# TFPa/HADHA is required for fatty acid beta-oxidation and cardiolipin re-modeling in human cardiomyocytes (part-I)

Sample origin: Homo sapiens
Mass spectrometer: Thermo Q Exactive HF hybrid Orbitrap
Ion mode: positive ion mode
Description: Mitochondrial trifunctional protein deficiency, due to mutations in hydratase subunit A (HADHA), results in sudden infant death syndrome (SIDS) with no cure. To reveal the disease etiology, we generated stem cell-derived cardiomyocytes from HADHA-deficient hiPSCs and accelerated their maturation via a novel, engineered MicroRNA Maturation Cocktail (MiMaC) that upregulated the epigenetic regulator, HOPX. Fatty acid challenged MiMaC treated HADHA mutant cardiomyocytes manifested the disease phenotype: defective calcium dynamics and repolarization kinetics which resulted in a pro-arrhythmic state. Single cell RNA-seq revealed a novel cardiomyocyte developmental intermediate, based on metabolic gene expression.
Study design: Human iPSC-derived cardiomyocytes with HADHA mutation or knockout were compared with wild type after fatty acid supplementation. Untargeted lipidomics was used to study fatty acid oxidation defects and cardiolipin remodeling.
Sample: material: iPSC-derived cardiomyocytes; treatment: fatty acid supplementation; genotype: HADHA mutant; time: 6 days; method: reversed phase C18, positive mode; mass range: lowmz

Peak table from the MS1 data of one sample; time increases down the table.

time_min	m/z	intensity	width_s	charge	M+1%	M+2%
4.30	726.505	2.1e5	6	-	-	-
4.31	129.102	6.0e5	44	-	-	-
4.31	447.347	4.9e5	17	1	34	-
4.31	573.535	2.1e5	4	-	-	-
4.32	200.074	5.0e5	24	-	-	-
4.32	214.954	2.4e5	1	-	-	-
4.32	213.230	2.2e5	3	-	-	-
4.33	187.057	4.2e5	23	1	19	-
4.33	152.047	3.0e5	15	-	-	-
4.33	323.197	2.7e5	22	-	-	-
4.33	259.147	1.9e5	6	-	-	-
4.33	131.162	1.8e6	2	-	-	-
4.33	236.167	8.8e5	23	1	12	-
4.33	929.513	7.8e5	5	1	55	20
4.33	575.503	6.4e5	4	1	45	-
4.33	852.559	4.3e5	5	1	64	-
4.33	774.566	3.2e5	2	1	40	-
4.33	493.408	2.1e5	14	-	-	-
4.33	930.605	2.0e5	3	-	-	-
4.33	279.141	2.0e5	22	-	-	-
4.33	987.472	1.8e5	2	-	-	-
4.33	711.541	1.7e5	2	-	-	-
4.33	196.159	1.7e5	11	-	-	-
4.34	445.367	3.3e5	3	1	29	-
4.34	857.515	2.4e5	5	1	50	-
4.34	835.533	2.4e5	5	1	55	-
4.34	788.558	1.9e5	2	-	-	-
4.34	923.497	1.8e5	3	1	30	-
4.34	845.531	1.7e5	3	-	-	-
4.35	721.586	5.5e5	4	1	46	-
4.35	784.512	1.7e5	5	-	-	-
4.36	214.101	7.4e5	7	-	-	-
4.36	214.109	2.2e5	3	-	-	-
4.36	214.032	1.9e5	10	-	-	-
4.36	492.441	1.7e5	4	-	-	-
4.36	182.631	1.7e5	4	-	-	-
4.37	135.084	4.3e5	17	1	11	-
4.37	224.201	2.2e5	16	-	-	-
4.37	840.575	2.2e5	4	-	-	-
4.37	747.601	4.9e5	3	1	46	-
4.37	651.535	2.0e5	3	-	-	-
4.37	464.410	1.9e5	3	-	-	-
4.38	830.569	1.2e6	4	1	53	16
4.38	752.520	1.0e6	4	1	39	-
4.38	339.289	5.4e5	5	1	25	-
4.38	716.229	5.2e5	2	1	60	45
4.38	816.575	4.9e5	5	1	58	17
4.38	821.530	4.2e5	3	1	37	-
4.38	405.372	3.1e5	5	1	42	-
4.38	363.289	3.0e5	6	1	19	-
4.38	799.548	2.6e5	4	1	48	-
4.38	928.590	2.0e5	4	1	53	-
4.38	561.535	1.7e5	2	-	-	-
4.39	188.055	4.0e5	24	-	-	-
4.39	211.193	2.3e5	21	-	-	-
4.40	135.084	4.0e5	2	-	-	-
4.40	601.519	7.3e5	3	1	35	-
4.40	878.575	6.1e5	4	1	54	18
4.40	883.531	5.2e5	3	1	37	-
4.40	861.548	2.4e5	3	1	53	-
4.40	226.951	1.6e5	6	-	-	-
4.40	612.556	1.6e5	2	-	-	-
4.41	214.080	8.2e5	6	-	-	-
4.41	242.121	2.5e5	72	-	-	-
4.41	810.527	2.4e5	6	1	53	-
4.41	225.209	2.1e5	11	-	-	-
4.42	258.097	2.2e5	23	-	-	-
4.42	905.513	2.0e5	4	1	64	-
4.42	216.923	1.6e5	6	-	-	-
4.42	196.159	1.6e5	10	-	-	-
4.43	856.585	4.6e5	4	1	64	-
4.44	413.266	1.4e6	13	-	-	-
4.44	135.084	4.5e5	9	-	-	-
4.44	531.408	2.8e5	4	1	19	-
4.44	692.522	2.6e5	3	1	37	-
4.44	568.577	1.9e5	4	-	-	-
4.44	760.512	1.7e5	4	1	32	-
4.44	481.473	6.6e5	4	1	33	-
4.45	214.101	6.8e5	3	-	-	-
4.46	741.552	6.7e5	4	1	44	-
4.47	158.154	1.7e5	12	-	-	-
4.47	664.528	1.6e6	3	1	40	8
4.47	779.539	5.8e5	7	-	-	-
4.47	860.494	5.6e5	4	1	57	44
4.47	195.135	4.7e5	3	-	-	-
4.47	803.037	3.2e5	2	-	-	-
4.47	125.107	2.7e5	26	-	-	-
4.47	887.513	2.0e5	3	1	59	-
4.47	818.508	1.9e5	2	-	-	-
4.47	195.391	1.6e5	3	-	-	-
4.47	746.511	1.6e5	4	-	-	-
4.47	819.513	1.6e5	2	-	-	-
4.47	190.050	1.6e5	3	-	-	-
4.48	828.551	1.6e6	7	-	-	-
4.48	367.267	5.6e5	22	1	11	-
4.48	195.140	3.2e5	3	-	-	-
4.48	195.386	2.4e5	3	-	-	-
4.48	879.577	2.2e5	4	-	-	-
4.48	870.524	2.1e5	5	-	-	-
4.48	602.522	1.9e5	3	-	-	-
4.48	184.073	1.8e5	2	-	-	-
4.48	824.590	1.6e5	3	-	-	-
4.49	759.562	3.1e5	6	-	-	-
4.49	786.528	2.6e5	3	1	44	-
4.49	198.177	2.4e5	6	-	-	-
4.49	900.602	2.2e5	3	-	-	-
4.50	464.410	2.0e5	4	-	-	-
4.50	778.536	1.3e6	7	-	-	-
4.50	832.585	1.1e6	4	1	47	13
4.50	738.506	5.3e5	4	1	47	-
4.50	816.576	4.1e5	4	1	67	26
4.50	821.530	2.7e5	4	1	48	-
4.50	764.544	2.0e5	3	-	-	-
4.50	847.546	1.8e5	3	-	-	-
4.50	279.177	1.7e5	22	-	-	-
4.50	836.494	1.6e5	3	1	70	-
4.51	313.273	6.5e5	4	-	-	-
4.51	771.514	5.2e5	4	1	38	12
4.51	414.269	4.1e5	13	-	-	-
4.51	793.496	3.0e5	3	1	44	-
4.51	363.289	2.5e5	4	-	-	-
4.51	842.590	2.1e5	5	1	69	-
4.51	371.240	2.1e5	21	-	-	-
4.51	575.504	2.0e5	4	1	31	-
4.51	564.429	1.7e5	2	-	-	-
4.51	130.164	1.7e5	22	-	-	-
4.52	214.080	7.2e5	7	-	-	-
4.52	749.533	4.3e5	4	1	48	-
4.52	259.147	1.9e5	2	-	-	-
4.52	213.229	1.9e5	3	-	-	-
4.53	213.232	1.6e5	5	-	-	-
4.53	214.952	1.6e5	3	-	-	-
4.53	436.342	1.2e6	22	1	31	4
4.53	766.560	5.9e5	4	1	58	-
4.53	1046.659	4.5e5	4	1	56	14
4.53	1024.676	3.5e5	3	1	50	-
4.53	338.233	2.8e5	22	-	-	-
4.53	385.346	2.7e5	3	1	22	-
4.54	131.162	1.7e6	4	-	-	-
4.54	380.279	1.3e6	23	1	26	-
4.54	478.389	1.2e6	22	-	-	-
4.54	829.554	8.5e5	7	-	-	-
4.54	492.405	5.9e5	22	-	-	-
4.54	352.248	4.8e5	23	-	-	-
4.54	690.543	3.2e5	3	1	36	-
4.54	435.322	2.7e5	20	-	-	-
4.54	317.115	2.6e5	22	-	-	-
4.54	886.509	1.7e5	4	-	-	-
4.54	201.639	1.7e5	5	-	-	-
4.55	904.591	7.9e5	3	1	50	16
4.55	325.220	7.4e5	23	1	16	-
4.55	627.535	6.4e5	4	1	43	-
4.55	1181.751	4.3e5	4	1	78	30
4.55	573.535	4.3e5	4	1	37	-
4.55	909.546	3.9e5	3	1	56	-
4.55	230.140	3.9e5	75	-	-	-
4.55	887.564	3.1e5	4	1	54	-
4.55	862.508	1.9e5	3	-	-	-
4.55	511.472	1.8e5	4	-	-	-
4.55	614.409	1.7e5	6	-	-	-
4.56	804.551	1.8e6	4	1	55	-
4.56	850.251	6.1e5	3	1	78	63
4.56	768.554	1.1e6	4	1	45	14
4.56	479.392	4.2e5	23	-	-	-
4.56	719.539	2.8e5	5	1	17	-
4.56	445.367	2.3e5	6	-	-	-
4.56	195.639	2.0e5	4	-	-	-
4.57	469.365	5.7e5	4	1	36	-
4.58	797.530	2.0e6	3	1	44	13
4.58	214.102	7.6e5	7	-	-	-
4.58	819.512	4.9e5	3	1	75	-
4.58	212.074	3.3e5	10	-	-	-
4.58	871.570	2.1e5	4	-	-	-
4.59	788.627	1.8e5	3	-	-	-
4.59	718.538	6.5e5	5	-	-	-
4.59	752.520	5.5e5	3	-	-	-
4.59	135.084	4.3e5	8	-	-	-
4.59	464.410	3.2e5	3	-	-	-
4.59	740.560	3.2e5	4	1	46	-
4.59	214.071	2.2e5	7	-	-	-
4.59	405.372	1.7e5	1	-	-	-
4.60	738.508	7.5e5	3	1	44	-
4.60	764.558	4.0e5	4	-	-	-
4.61	736.582	3.2e5	2	-	-	-
4.62	832.585	1.8e6	5	1	48	19
4.62	125.000	7.6e5	4	-	-	-
4.62	794.577	7.4e5	4	1	29	-
4.62	708.743	5.3e5	2	-	-	-
4.62	698.463	4.9e5	2	-	-	-
4.62	343.286	3.7e5	2	-	-	-
4.62	176.397	3.2e5	3	-	-	-
4.62	182.631	2.6e5	4	-	-	-
4.62	703.238	2.5e5	3	-	-	-
4.62	176.146	1.3e6	4	-	-	-
4.62	189.135	5.0e5	4	-	-	-
4.62	176.392	5.0e5	4	-	-	-
4.62	726.952	4.3e5	3	-	-	-
4.62	1065.849	3.2e5	4	2	119	-
4.62	189.140	2.9e5	4	-	-	-
4.63	159.030	6.1e5	15	-	-	-
4.64	142.004	2.5e5	4	-	-	-
4.65	1103.826	2.8e5	3	-	-	-
4.65	131.162	1.8e6	5	-	-	-
4.65	878.576	1.3e6	3	1	59	-
4.65	726.060	9.6e5	5	-	-	-
4.65	1076.841	9.2e5	4	2	106	-
4.65	741.529	6.9e5	5	-	-	-
4.65	861.549	5.6e5	2	1	46	-
4.65	753.523	3.3e5	6	-	-	-
4.65	722.548	3.1e5	4	2	128	-
4.65	703.912	2.9e5	4	-	-	-
4.65	189.386	1.8e5	4	-	-	-
4.65	181.386	1.6e5	5	-	-	-
4.66	750.564	2.0e6	4	-	-	-
4.66	601.518	1.9e6	2	1	30	-
4.66	721.587	4.5e5	2	-	-	-
4.66	766.529	4.0e5	5	-	-	-
4.66	793.543	3.7e5	2	-	-	-
4.67	783.512	1.9e5	2	-	-	-
4.68	883.529	2.8e5	3	-	-	-
4.68	283.274	2.0e5	4	-	-	-
4.68	138.091	2.1e5	10	-	-	-
4.68	265.143	1.8e5	3	-	-	-
4.68	435.322	1.5e5	3	-	-	-
4.69	804.551	2.0e6	2	1	44	-
4.69	380.279	1.2e6	10	1	30	-
4.69	786.539	6.1e5	3	1	60	-
4.69	492.404	5.5e5	2	-	-	-
4.69	551.503	4.5e5	4	1	21	-
4.69	121.028	2.4e5	9	-	-	-
4.69	437.345	2.4e5	2	-	-	-
4.69	742.535	2.3e5	4	-	-	-
4.69	862.625	1.9e5	2	-	-	-
4.69	415.211	1.8e5	6	-	-	-
4.69	201.644	1.8e5	4	-	-	-
4.69	317.115	1.7e5	3	-	-	-
4.69	767.537	1.6e5	2	-	-	-
4.70	300.144	5.8e5	6	-	-	-
4.70	414.269	2.7e5	3	-	-	-
4.70	744.494	2.6e5	2	-	-	-
4.70	195.157	2.5e5	3	-	-	-
4.70	786.477	2.1e5	3	-	-	-
4.70	719.540	2.0e5	3	-	-	-
4.71	376.396	3.8e5	2	-	-	-
4.71	717.529	2.6e5	2	2	111	-
4.71	811.533	1.8e5	2	-	-	-
4.71	138.128	1.6e5	3	-	-	-
4.71	214.077	9.9e5	53	-	-	-
4.71	217.088	7.1e5	32	-	-	-
4.71	216.095	6.3e5	86	-	-	-
4.71	219.047	5.5e5	7	-	-	-
4.71	233.112	3.5e5	4	-	-	-
4.71	796.507	2.7e5	3	-	-	-
4.71	201.639	2.5e5	3	-	-	-
4.71	931.529	2.0e5	2	-	-	-
4.72	729.021	2.7e5	3	-	-	-
4.73	930.606	6.7e5	3	1	51	-
4.73	139.123	3.3e5	7	-	-	-
4.73	228.105	3.2e5	8	-	-	-
4.73	741.562	2.8e5	4	-	-	-
4.73	913.580	2.8e5	2	-	-	-
4.73	211.193	2.2e5	3	-	-	-
4.73	711.739	1.7e5	3	-	-	-
4.73	176.636	1.6e6	3	-	-	-
4.73	176.882	9.9e5	3	-	-	-
4.73	436.342	9.8e5	8	-	-	-
4.73	365.305	8.2e5	4	1	19	-
4.73	176.887	6.5e5	3	-	-	-
4.73	653.550	5.9e5	4	1	54	-
4.73	191.070	5.5e5	5	-	-	-
4.73	718.537	4.6e5	4	-	-	-
4.73	187.057	4.1e5	9	-	-	-
4.73	479.393	4.0e5	5	-	-	-
4.73	177.133	2.3e5	2	-	-	-
4.74	751.572	2.0e6	4	1	41	8
4.74	156.113	1.5e6	9	1	7	-
4.74	740.522	1.3e6	3	1	47	-
4.74	716.566	1.2e6	2	1	42	-
4.74	818.591	1.2e6	3	1	57	10
4.74	236.167	8.7e5	8	-	-	-
4.74	182.394	8.4e5	3	-	-	-
4.74	209.081	7.9e5	3	-	-	-
4.74	801.563	7.0e5	3	1	41	-
4.74	413.266	6.7e5	4	-	-	-
4.74	798.564	5.5e5	2	-	-	-
4.74	678.544	5.4e5	3	-	-	-
4.74	823.545	5.3e5	2	1	53	-
4.74	775.548	5.1e5	2	-	-	-
4.74	182.399	4.5e5	3	-	-	-
4.74	447.383	4.0e5	2	-	-	-
4.74	175.891	3.7e5	2	-	-	-
4.74	182.645	3.6e5	3	-	-	-
4.74	495.488	3.3e5	2	-	-	-
4.74	842.590	3.1e5	3	-	-	-
4.74	746.511	3.1e5	2	-	-	-
4.74	762.601	3.1e5	2	-	-	-
4.74	371.241	3.1e5	3	-	-	-
4.74	698.557	3.0e5	3	-	-	-
4.74	811.595	3.0e5	3	-	-	-
4.74	167.034	2.9e5	4	-	-	-
4.74	338.232	2.9e5	4	-	-	-
4.75	812.545	1.0e6	4	1	45	-
4.75	740.558	7.2e5	3	-	-	-
4.75	794.568	6.3e5	3	1	75	-
4.75	714.507	6.3e5	2	-	-	-
4.75	858.525	5.9e5	2	-	-	-
4.75	738.548	5.4e5	2	-	-	-
4.75	772.527	4.5e5	3	1	72	-
4.75	736.512	4.3e5	3	-	-	-
4.75	188.055	3.9e5	7	-	-	-
4.75	393.290	3.2e5	3	-	-	-
4.75	816.588	2.8e5	3	1	56	-
4.75	747.601	2.8e5	2	-	-	-
4.75	688.491	6.6e5	3	1	50	-
4.75	281.165	5.4e5	10	-	-	-
4.75	129.102	5.4e5	9	-	-	-
4.75	752.521	2.6e5	3	-	-	-
4.75	386.378	1.6e5	3	-	-	-
4.76	323.196	2.8e5	4	-	-	-
4.77	187.062	6.9e5	9	-	-	-
4.77	210.058	2.1e5	2	-	-	-
4.78	152.047	3.2e5	3	-	-	-
4.78	744.553	1.1e6	5	-	-	-
4.78	419.315	2.4e5	2	-	-	-
4.78	445.367	2.3e5	6	-	-	-
4.79	478.389	1.2e6	9	-	-	-
4.79	159.030	5.9e5	7	-	-	-
4.79	352.248	4.6e5	9	-	-	-
4.79	200.074	4.4e5	9	-	-	-
4.79	125.107	3.9e5	4	-	-	-
4.80	770.570	1.5e6	4	1	51	-
4.80	183.391	1.5e6	3	-	-	-
4.80	156.881	9.5e5	3	-	-	-
4.80	226.143	8.5e5	3	-	-	-
4.80	750.565	8.4e5	2	-	-	-
4.80	367.267	6.7e5	10	-	-	-
4.80	226.150	6.0e5	2	-	-	-
4.80	156.884	5.7e5	2	-	-	-
4.80	183.637	5.3e5	4	-	-	-
4.80	226.395	4.6e5	2	-	-	-
4.80	447.383	4.2e5	2	-	-	-
4.80	742.574	4.1e5	5	-	-	-
4.80	583.324	4.0e5	2	-	-	-
4.80	157.132	3.6e5	2	-	-	-
4.80	221.887	3.5e5	2	-	-	-
4.80	338.342	3.4e5	2	-	-	-
4.80	183.641	3.3e5	5	-	-	-
4.80	226.401	2.6e5	3	-	-	-
4.80	157.135	2.4e5	2	-	-	-
4.81	164.136	4.2e5	3	-	-	-
4.82	216.095	5.4e5	7	-	-	-
4.82	717.589	7.2e5	3	-	-	-
4.82	913.577	4.6e5	3	-	-	-
4.82	654.553	4.3e5	3	-	-	-
4.83	788.611	1.0e6	3	-	-	-
4.83	756.512	7.5e5	3	-	-	-
4.83	809.996	7.4e5	2	-	-	-
4.83	782.967	6.6e5	3	-	-	-
4.83	789.625	5.0e5	3	-	-	-
4.85	930.605	1.5e6	4	1	40	-
4.85	653.551	1.2e6	3	-	-	-
4.85	551.503	1.0e6	3	-	-	-
4.85	125.000	7.4e5	3	-	-	-
4.86	793.559	7.7e5	3	2	90	-
4.86	200.074	2.3e5	3	-	-	-
4.88	575.550	5.0e5	3	-	-	-
4.88	164.136	3.7e5	3	-	-	-
4.89	700.573	1.2e6	3	-	-	-
4.89	720.552	1.1e6	3	1	37	-
4.89	233.112	3.7e5	5	-	-	-
4.89	339.289	3.6e5	2	-	-	-
4.90	202.148	1.6e6	3	2	15	-
4.90	202.393	1.4e6	3	-	-	-
4.90	809.499	8.8e5	2	-	-	-
4.90	202.399	7.7e5	3	-	-	-
4.90	809.658	6.4e5	2	-	-	-
4.90	740.558	6.1e5	7	1	41	-
4.90	195.157	1.9e5	4	-	-	-
4.91	184.073	1.9e6	11	-	-	-
4.91	790.575	1.2e6	4	-	-	-
4.92	215.088	4.6e5	4	-	-	-
4.93	795.068	4.7e5	2	-	-	-
4.93	784.751	1.0e6	4	-	-	-
4.93	751.539	5.3e5	4	-	-	-
4.93	160.023	3.0e5	4	-	-	-
4.94	752.840	9.3e5	4	1	59	-
4.94	764.364	9.1e5	4	1	33	-
4.95	733.670	8.9e5	2	-	-	-
4.95	190.146	6.4e5	4	-	-	-
4.95	758.192	6.3e5	4	2	136	-
4.95	769.560	1.2e6	5	2	101	-
4.95	690.507	8.7e5	8	-	-	-
4.95	1159.833	5.6e5	1	-	-	-
4.97	781.053	6.6e5	3	-	-	-
4.97	144.175	5.7e5	18	-	-	-
4.97	794.060	3.7e5	3	-	-	-
4.97	770.568	1.6e6	5	1	47	-
4.97	690.543	1.1e6	4	1	53	-
4.97	783.069	6.1e5	2	-	-	-
4.97	749.617	5.2e5	2	-	-	-
